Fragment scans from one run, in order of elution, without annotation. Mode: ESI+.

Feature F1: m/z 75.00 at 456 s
strong, > 30 % | 59.0501
medium, 10–30 % | 69.0454, 61.0409
weak, ≤ 10 % | 72.0790, 72.0465, 70.0654, 60.0804, 60.0491, 58.8739, 58.0681, 57.0347, 56.0515, 55.0550, 53.0389, 53.0033, 51.0240

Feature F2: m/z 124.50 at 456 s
strong, > 30 % | 118.0864, 58.0643
medium, 10–30 % | 79.0530, 77.0377, 73.0648, 70.0643, 65.0379, 59.0720, 59.0487
weak, ≤ 10 % | 121.0269, 117.0563, 114.0930, 114.0682, 111.0470, 109.0675, 108.0748, 106.0648, 105.0317, 91.0534, 74.0689, 72.0777, 51.0230

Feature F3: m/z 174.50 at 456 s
strong, > 30 % | 162.1116, 105.0331, 77.0378
medium, 10–30 % | 170.0956, 163.0388, 157.0951, 149.1160, 149.0249, 138.0662, 135.0460, 133.0661, 131.0868, 120.0814, 107.0510, 106.0357, 105.0673, 95.0848, 93.0654, 89.0592, 73.0638, 70.0629, 59.0485

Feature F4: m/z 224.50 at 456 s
strong, > 30 % | 220.1813, 205.1594, 149.0240, 134.0609
medium, 10–30 % | 219.1750, 217.1045, 215.1250, 206.1623, 203.0818, 193.1358, 188.0713, 177.0538, 165.0567, 159.0661, 147.0807, 135.0659, 130.0525, 129.0683, 115.0546, 93.0691, 91.0524, 59.0564

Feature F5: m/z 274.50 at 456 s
strong, > 30 % | 149.0246
medium, 10–30 % | 130.0507, 91.0554
weak, ≤ 10 % | 266.1440, 265.1178, 263.1494, 259.1085, 252.1749, 247.1099, 205.0871, 201.0485, 161.0973, 156.0446, 151.0299, 150.0285, 147.0776, 136.0757, 129.0674, 121.0293, 85.0283, 84.0450, 57.0706

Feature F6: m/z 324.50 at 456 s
strong, > 30 % | 314.1343, 305.1612, 303.0759, 283.1696, 133.0858
medium, 10–30 % | 322.2072, 318.1583, 317.1222, 315.1352, 311.1665, 309.1828, 304.0716, 303.1388, 301.1364, 300.1959, 297.1813, 288.1176, 284.1009, 265.1152, 241.0938, 197.9269, 130.0498

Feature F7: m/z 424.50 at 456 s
strong, > 30 % | 416.2568, 415.2534, 177.1127, 133.0859
medium, 10–30 % | 221.1395, 103.0386, 89.0590
weak, ≤ 10 % | 417.2560, 411.2218, 409.1847, 385.2031, 384.0789, 371.2279, 327.2003, 309.1919, 265.1655, 235.1173, 191.0905, 175.0972, 147.0639, 134.0884, 131.0706

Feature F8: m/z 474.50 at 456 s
strong, > 30 % | 467.1900, 455.2379, 453.2102
medium, 10–30 % | 468.1937, 454.2144, 451.2174
weak, ≤ 10 % | 472.2780, 469.1957, 461.2794, 460.3100, 459.2951, 457.2455, 456.2479, 452.2185, 447.1139, 446.1238, 445.1249, 429.0846, 422.0330, 342.0153, 341.0190, 133.0863

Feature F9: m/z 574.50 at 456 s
strong, > 30 % | 555.0557, 396.0473, 324.0592
medium, 10–30 % | 571.2346, 561.3016, 559.2957, 557.2679, 557.0502, 556.3550, 556.0604, 555.2425, 553.2201, 543.3202, 397.0450, 374.0365, 277.0338, 241.0405, 167.0277, 156.0220, 140.0168
weak, ≤ 10 % | 570.3034, 368.0450

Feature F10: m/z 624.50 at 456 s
strong, > 30 % | 622.3555, 619.3224, 613.3023, 613.2552, 612.3153, 612.1906, 611.1832, 610.3163, 610.1866, 608.3242, 605.3414, 601.2695, 355.0687
medium, 10–30 % | 616.3750, 614.3251, 613.3585, 607.3511, 606.3336, 602.3414, 356.0672, 221.0824, 133.0869

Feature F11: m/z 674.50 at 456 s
strong, > 30 % | 672.2964, 671.3150, 671.2322, 669.3148, 668.3553, 666.3522, 664.3812, 663.3499, 658.2749, 657.2726, 656.3469, 654.3395, 652.3422, 459.2805, 429.0795, 289.9266
medium, 10–30 % | 667.3983, 667.2493, 659.2979, 657.3433, 653.3831, 341.0185

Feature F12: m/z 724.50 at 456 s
strong, > 30 % | 721.3746, 717.2878, 716.6332, 716.3913, 716.1411, 715.8877, 715.6347, 715.3838, 711.3835, 710.3671, 709.4085, 708.4196, 707.4130, 706.3955, 697.4210, 289.9252
medium, 10–30 % | 714.3713, 705.3653, 702.3746, 701.3576, 701.2708, 698.4399

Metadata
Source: Homo sapiens
Acquired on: TripleTOF 5600+
Run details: method: SWATH positive mode; clinical group: NASH with hepatocellular carcinoma; material: serum
Data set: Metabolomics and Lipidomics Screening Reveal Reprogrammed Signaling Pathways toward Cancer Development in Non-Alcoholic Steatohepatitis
